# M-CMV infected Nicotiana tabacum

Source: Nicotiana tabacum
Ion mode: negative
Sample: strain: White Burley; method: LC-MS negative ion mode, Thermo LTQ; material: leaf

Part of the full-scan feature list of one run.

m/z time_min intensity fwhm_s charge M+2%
323.3 4.55 1.6e3 3 - -
568.5 4.56 1.2e3 3 - -
479.2 4.56 1.0e3 6 - -
735.3 4.56 7.5e2 2 1 -
429.2 4.56 7.3e2 14 - -
642.7 4.56 6.8e2 3 - -
538.7 4.56 6.4e2 4 - -
315.0 4.56 5.9e2 10 - -
210.1 4.56 5.4e2 9 - -
715.2 4.57 1.5e3 4 1 -
507.2 4.57 1.2e3 2 - -
483.3 4.57 6.6e2 9 - -
679.2 4.57 5.4e2 3 - -
662.5 4.57 5.3e2 8 - -
487.3 4.57 5.2e2 5 - -
109.0 4.57 2.8e3 146 - -
500.6 4.57 5.5e2 6 - -
708.8 4.57 5.1e2 4 - -
144.2 4.58 2.3e3 9 - -
357.1 4.58 2.2e3 2 1 -
385.2 4.58 2.0e3 3 - -
559.2 4.58 1.2e3 3 - -
383.2 4.58 1.0e3 3 1 -
965.3 4.58 9.5e2 4 - -
622.5 4.58 5.5e2 7 - -
639.4 4.58 5.3e2 9 - -
777.3 4.59 1.6e3 2 1 -
425.0 4.59 6.8e2 6 - -
434.3 4.59 5.2e2 16 - -
376.4 4.59 5.2e2 5 - -
433.2 4.60 1.1e3 7 - -
287.1 4.60 9.6e2 13 - -
539.2 4.61 1.3e3 3 - -
368.3 4.61 1.3e3 5 - -
393.0 4.61 1.2e3 5 - -
386.3 4.61 6.6e2 17 - -
607.1 4.61 6.5e2 11 - -
678.3 4.61 5.4e2 5 - -
565.3 4.61 5.4e2 7 - -
371.5 4.61 5.1e2 8 - -
583.1 4.62 4.5e3 2 1 23
582.4 4.62 1.3e3 3 - -
605.2 4.62 8.7e2 6 - -
691.2 4.62 8.0e2 4 - -
712.7 4.62 6.4e2 5 - -
487.2 4.62 5.1e2 5 - -
311.3 4.62 3.6e3 8 - -
197.1 4.62 1.8e3 3 - -
539.5 4.62 9.9e2 5 - -
706.5 4.62 7.5e2 8 1 -
601.3 4.62 7.4e2 5 1 -
627.3 4.62 6.7e2 3 - -
696.9 4.62 6.4e2 8 - -
288.7 4.62 6.3e2 3 - -
579.4 4.63 4.4e3 2 1 11
355.4 4.63 3.1e3 2 - -
264.4 4.63 1.0e3 5 - -
642.4 4.63 9.7e2 4 - -
675.4 4.63 6.7e2 8 - -
623.2 4.63 6.3e2 3 - -
84.1 4.63 5.3e2 32 - -
513.2 4.63 5.2e2 9 - -
289.2 4.64 1.4e3 2 - -
356.6 4.64 1.3e3 6 - -
718.5 4.64 1.0e3 3 1 -
713.4 4.64 6.1e2 5 - -
381.3 4.64 6.0e2 5 - -
247.1 4.65 8.5e2 9 - -
705.0 4.65 8.1e2 3 - -
578.6 4.65 7.6e2 5 - -
441.1 4.65 6.6e2 12 - -
420.8 4.65 5.5e2 8 - -
671.4 4.65 5.1e2 7 - -
323.2 4.66 3.4e3 3 1 -
174.2 4.66 3.1e3 3 - -
835.3 4.66 1.6e3 3 1 -
393.2 4.66 1.5e3 5 - -
394.2 4.66 7.3e2 6 - -
350.5 4.66 6.7e2 17 - -
348.3 4.66 6.6e2 5 - -
108.2 4.66 6.2e2 8 - -
619.2 4.66 5.8e2 6 - -
430.2 4.66 5.5e2 4 - -
369.3 4.67 9.8e2 7 - -
537.0 4.67 9.4e2 5 - -
412.5 4.67 6.8e2 5 - -
573.2 4.67 6.2e2 5 - -
720.6 4.67 5.2e2 5 - -
467.4 4.67 5.1e2 12 - -
747.4 4.67 1.8e3 4 1 -
563.3 4.67 1.4e3 3 1 -
357.1 4.67 1.3e3 7 - -
689.4 4.67 7.6e2 16 - -
641.5 4.67 7.6e2 4 - -
217.1 4.68 3.7e3 2 1 -
555.3 4.68 3.6e3 2 1 -
699.0 4.68 3.5e3 3 1 22
239.0 4.68 2.1e3 3 - -
597.4 4.68 1.8e3 2 1 -
282.2 4.68 1.3e3 3 - -
575.3 4.68 5.4e2 5 - -
342.2 4.68 5.3e2 4 - -
665.4 4.69 2.4e3 2 1 -
271.2 4.69 1.0e3 8 - -
387.0 4.69 7.4e2 5 - -
709.4 4.69 6.9e2 5 - -
333.5 4.69 6.4e2 6 - -
453.4 4.70 1.3e3 3 - -
459.3 4.70 1.1e3 3 - -
508.4 4.70 6.5e2 5 - -
687.4 4.70 6.0e2 5 - -
510.1 4.70 6.0e2 6 - -
460.5 4.70 5.8e2 3 - -
587.3 4.70 5.5e2 10 - -
396.2 4.71 7.6e2 10 - -
537.3 4.71 7.3e2 7 1 -
697.2 4.71 6.1e2 8 - -
268.4 4.71 5.2e2 5 - -
250.9 4.72 1.6e3 20 - -
269.3 4.72 1.5e3 28 - -
483.2 4.72 1.1e3 5 - -
683.4 4.72 9.8e2 6 - -
565.3 4.72 8.7e2 5 - -
591.3 4.72 7.1e2 8 - -
484.4 4.72 6.2e2 8 - -
760.2 4.72 6.0e2 4 - -
489.3 4.72 5.6e2 14 - -
678.9 4.72 5.5e2 5 - -
471.3 4.72 5.2e2 6 - -
714.5 4.73 4.2e3 3 - -
671.4 4.73 2.2e3 2 1 -
737.1 4.73 2.0e3 3 1 -
718.0 4.73 8.2e2 3 - -
759.5 4.73 7.6e2 11 - -
599.4 4.73 6.9e2 7 - -
240.2 4.73 6.1e2 6 - -
647.4 4.73 5.5e2 15 - -
645.4 4.73 1.9e3 4 - -
581.5 4.73 1.2e3 4 - -
629.3 4.73 9.6e2 4 1 -
759.0 4.73 6.8e2 7 - -
723.3 4.73 6.8e2 6 - -
543.2 4.73 5.8e2 8 - -
596.6 4.73 5.5e2 4 - -
753.3 4.73 5.2e2 6 1 -
329.3 4.74 4.5e3 2 - -
270.3 4.74 3.4e3 2 - -
356.2 4.74 1.2e3 3 - -
261.2 4.74 9.3e2 5 - -
262.3 4.74 6.9e2 8 - -
480.2 4.74 6.3e2 5 - -
500.4 4.74 6.1e2 4 - -
639.0 4.74 5.7e2 8 - -
724.5 4.74 5.2e2 15 - -
750.2 4.74 5.2e2 8 - -
395.3 4.75 3.5e3 2 - -
586.4 4.75 1.8e3 4 - -
567.4 4.75 1.6e3 2 1 -
604.3 4.75 1.1e3 3 - -
609.2 4.75 1.0e3 4 - -
634.5 4.75 8.9e2 6 1 -
631.2 4.75 8.8e2 4 - -
603.0 4.75 8.2e2 2 - -
691.2 4.75 6.4e2 4 - -
641.4 4.75 6.2e2 4 - -
686.7 4.75 5.9e2 3 - -
633.2 4.75 5.5e2 9 - -
623.1 4.75 5.5e2 5 - -
590.5 4.76 7.4e2 3 - -
473.1 4.76 6.2e2 6 - -
626.9 4.76 5.6e2 8 - -
343.3 4.77 2.5e3 2 - -
569.2 4.77 2.4e3 3 1 -
465.4 4.77 6.4e2 4 - -
314.5 4.78 9.7e2 8 - -
379.1 4.78 8.1e2 7 - -
585.4 4.78 7.7e2 4 - -
432.4 4.78 6.8e2 9 - -
559.3 4.78 5.9e2 8 - -
676.2 4.78 5.1e2 3 - -
670.5 4.78 5.1e2 5 - -
820.6 4.78 2.1e3 3 - -
264.7 4.78 1.4e3 5 - -
278.6 4.78 9.9e2 6 - -
424.4 4.78 9.7e2 3 - -
492.7 4.78 6.9e2 5 - -
735.1 4.78 6.4e2 6 - -
552.3 4.78 5.4e2 11 - -
478.4 4.78 5.3e2 14 - -
709.5 4.79 9.7e2 3 - -
423.3 4.80 1.6e3 3 - -
561.4 4.80 1.4e3 2 1 -
296.3 4.80 1.3e3 2 - -
527.3 4.80 7.2e2 9 - -
632.4 4.80 6.5e2 4 - -
817.7 4.80 5.6e2 4 - -
713.4 4.80 5.6e2 7 - -
673.2 4.81 4.0e3 2 1 -
548.8 4.81 1.3e3 2 - -
695.2 4.81 5.6e2 4 - -
526.3 4.81 5.5e2 5 - -
575.3 4.82 3.4e3 3 1 17
88.1 4.82 2.7e3 27 - -
402.3 4.82 5.8e2 9 - -
127.1 4.83 2.0e3 73 - -
508.2 4.83 1.9e3 2 - -
396.2 4.83 7.9e2 3 - -
681.7 4.83 5.4e2 3 - -
553.2 4.83 5.1e2 20 - -
286.7 4.83 8.4e2 14 - -
348.2 4.83 8.3e2 3 - -
491.3 4.83 6.6e2 4 - -
630.4 4.83 6.3e2 10 - -
549.5 4.83 6.2e2 3 - -
440.4 4.83 5.8e2 7 - -
493.4 4.83 5.4e2 8 - -
383.3 4.84 1.3e3 2 - -
384.5 4.84 6.7e2 9 - -
675.4 4.84 5.8e2 5 1 -
353.2 4.85 1.1e3 7 - -
368.2 4.85 8.6e2 4 - -
543.4 4.85 7.0e2 3 - -
651.0 4.85 6.9e2 6 - -
568.4 4.85 6.7e2 3 - -
539.2 4.85 6.7e2 9 - -
617.4 4.85 6.1e2 7 - -
791.8 4.85 6.0e2 11 1 -
645.3 4.86 2.3e3 2 1 -
291.2 4.86 1.5e3 2 - -
356.7 4.86 1.3e3 6 - -
499.3 4.86 1.3e3 15 1 -
340.5 4.86 9.0e2 3 - -
272.3 4.86 7.7e2 15 - -
342.4 4.86 7.1e2 17 - -
419.0 4.86 5.6e2 8 - -
287.3 4.87 4.5e3 2 - -
363.2 4.87 7.4e2 7 - -
108.3 4.87 6.9e2 6 - -
443.2 4.87 5.1e2 9 - -
619.4 4.87 3.5e3 2 1 14
373.0 4.87 1.7e3 3 - -
521.4 4.87 1.3e3 7 1 -
370.6 4.87 1.1e3 14 - -
412.4 4.87 8.7e2 3 - -
220.3 4.87 8.2e2 21 - -
418.4 4.87 6.9e2 6 - -
820.8 4.87 6.6e2 4 - -
498.7 4.87 6.5e2 5 - -
482.3 4.88 2.3e3 2 - -
425.1 4.88 2.1e3 2 - -
413.3 4.88 1.8e3 2 - -
603.1 4.88 1.2e3 3 - -
426.4 4.88 1.2e3 4 - -
789.3 4.88 1.0e3 3 - -
967.2 4.88 1.0e3 2 - -
427.3 4.88 8.7e2 3 - -
610.9 4.88 8.3e2 2 - -
708.6 4.88 7.5e2 9 - -
731.4 4.88 5.1e2 9 - -
588.8 4.89 1.8e3 3 - -
485.2 4.89 1.2e3 5 - -
330.6 4.89 1.0e3 7 - -
326.3 4.89 1.0e3 9 - -
376.3 4.89 9.3e2 4 - -
651.7 4.89 8.1e2 6 - -
694.8 4.89 7.8e2 7 - -
410.3 4.89 6.5e2 12 - -
206.3 4.89 6.0e2 3 - -
492.5 4.89 5.8e2 6 - -
843.5 4.89 5.8e2 4 - -
701.5 4.89 5.6e2 4 - -
757.4 4.89 5.5e2 8 - -
752.3 4.89 5.2e2 7 - -
423.3 4.90 3.8e3 2 - -
382.1 4.90 2.1e3 2 - -
697.5 4.90 1.1e3 4 - -
659.4 4.90 8.9e2 3 - -
437.1 4.90 7.9e2 9 - -
551.4 4.90 6.8e2 2 - -
625.6 4.90 5.8e2 14 - -
721.2 4.90 5.7e2 3 1 -
773.2 4.90 5.7e2 4 - -
481.3 4.90 5.6e2 8 - -
660.9 4.90 5.4e2 4 - -
720.2 4.90 5.2e2 5 - -
638.7 4.90 5.1e2 4 - -
381.2 4.91 2.8e3 3 - -
703.4 4.91 1.0e3 2 - -
791.5 4.91 7.7e2 7 - -
453.3 4.91 6.5e2 7 - -
438.6 4.91 6.2e2 5 - -
667.5 4.92 2.2e3 6 1 28
714.5 4.92 1.1e3 4 - -
372.5 4.92 1.0e3 6 - -
607.4 4.92 7.9e2 3 - -
520.4 4.92 7.0e2 11 - -
711.5 4.92 6.8e2 6 - -
674.5 4.92 5.5e2 4 - -
559.3 4.92 5.2e2 6 - -
307.2 4.92 2.5e3 2 - -
400.5 4.92 1.5e3 3 - -
628.5 4.92 7.3e2 5 - -
687.4 4.92 6.5e2 10 - -
801.4 4.93 3.2e3 1 1 29
759.5 4.93 3.0e3 2 1 -
649.5 4.93 2.5e3 2 1 -
525.5 4.93 2.4e3 2 1 -
344.6 4.93 2.3e3 2 - -
626.4 4.93 1.3e3 3 - -
590.9 4.93 9.5e2 4 - -
86.1 4.93 8.4e2 8 - -
671.4 4.93 8.1e2 4 - -
566.3 4.93 7.7e2 5 - -
836.6 4.93 6.7e2 3 - -
463.4 4.93 6.5e2 7 - -
538.8 4.93 6.0e2 5 - -
550.4 4.93 5.4e2 13 - -
823.0 4.93 5.4e2 5 - -
277.3 4.94 3.8e3 2 - -
435.3 4.94 3.1e3 2 1 -
263.3 4.94 2.8e3 2 - -
391.2 4.94 9.7e2 10 - -
375.1 4.94 8.6e2 15 - -
609.2 4.94 7.3e2 5 - -
539.5 4.94 7.2e2 8 1 -
470.4 4.94 7.0e2 14 - -
728.9 4.94 6.4e2 7 - -
579.2 4.94 5.9e2 10 - -
715.2 4.95 3.0e3 3 1 -
287.3 4.95 2.8e3 2 - -
250.6 4.95 2.1e3 4 - -
238.3 4.95 1.1e3 7 - -
544.4 4.95 9.6e2 4 - -
583.4 4.95 5.1e2 5 - -
211.1 4.96 1.7e3 6 - -
212.1 4.96 1.1e3 8 - -
412.4 4.96 9.2e2 2 - -
603.5 4.96 7.9e2 4 - -
863.5 4.96 7.9e2 4 - -
813.5 4.96 7.4e2 4 - -
320.5 4.96 6.9e2 10 - -
806.3 4.96 6.3e2 5 - -
688.6 4.96 5.8e2 5 - -
176.2 4.96 5.5e2 25 - -
437.3 4.97 4.8e3 2 1 -
265.1 4.97 4.0e3 4 1 -
461.2 4.97 1.6e3 1 - -
368.5 4.97 1.2e3 3 - -
565.3 4.97 8.2e2 3 - -
591.4 4.97 7.9e2 7 - -
647.5 4.97 7.3e2 13 - -
723.5 4.97 6.1e2 3 - -
804.5 4.97 5.8e2 11 - -
569.4 4.97 2.6e3 3 1 -
118.1 4.97 1.7e3 57 - -
697.0 4.97 1.5e3 2 1 -
689.5 4.97 1.0e3 7 - -
691.6 4.97 6.9e2 2 - -
799.3 4.97 6.6e2 7 - -
358.2 4.97 6.4e2 7 - -
695.2 4.97 6.4e2 7 - -
637.0 4.97 5.8e2 5 - -
390.3 4.97 5.6e2 8 - -
706.2 4.97 5.5e2 4 - -
414.3 4.97 5.5e2 11 - -
738.6 4.98 2.4e3 4 - -
236.1 4.98 1.9e3 2 - -
711.0 4.98 7.4e2 4 - -
797.5 4.98 6.6e2 7 - -
821.4 4.98 6.5e2 5 - -
515.3 4.98 5.8e2 14 - -
859.4 4.98 5.6e2 9 1 -
900.7 4.98 5.5e2 3 - -
751.1 4.98 5.4e2 5 - -
846.8 4.99 2.1e3 4 - -
999.7 4.99 1.7e3 3 - -
465.2 4.99 1.2e3 5 - -
912.9 4.99 1.1e3 9 - -
593.0 4.99 9.1e2 8 - -
499.5 4.99 8.5e2 4 - -
547.4 4.99 8.5e2 22 - -
507.1 4.99 8.2e2 5 - -
623.2 4.99 6.3e2 7 - -
742.7 4.99 6.2e2 6 - -
680.5 4.99 5.8e2 7 - -
587.4 4.99 5.1e2 16 - -
335.2 5.00 1.3e3 6 - -
595.4 5.00 1.0e3 4 - -
721.0 5.00 9.5e2 2 - -
781.3 5.00 9.4e2 3 - -
471.4 5.00 8.0e2 9 - -
741.5 5.00 7.4e2 4 - -
462.5 5.00 7.0e2 22 - -
546.5 5.00 6.0e2 4 - -
692.5 5.00 5.3e2 2 - -
468.5 5.00 5.2e2 8 - -
383.2 5.00 1.7e3 4 - -
613.4 5.00 1.4e3 1 - -
567.3 5.00 1.2e3 3 - -
714.0 5.00 6.9e2 3 - -
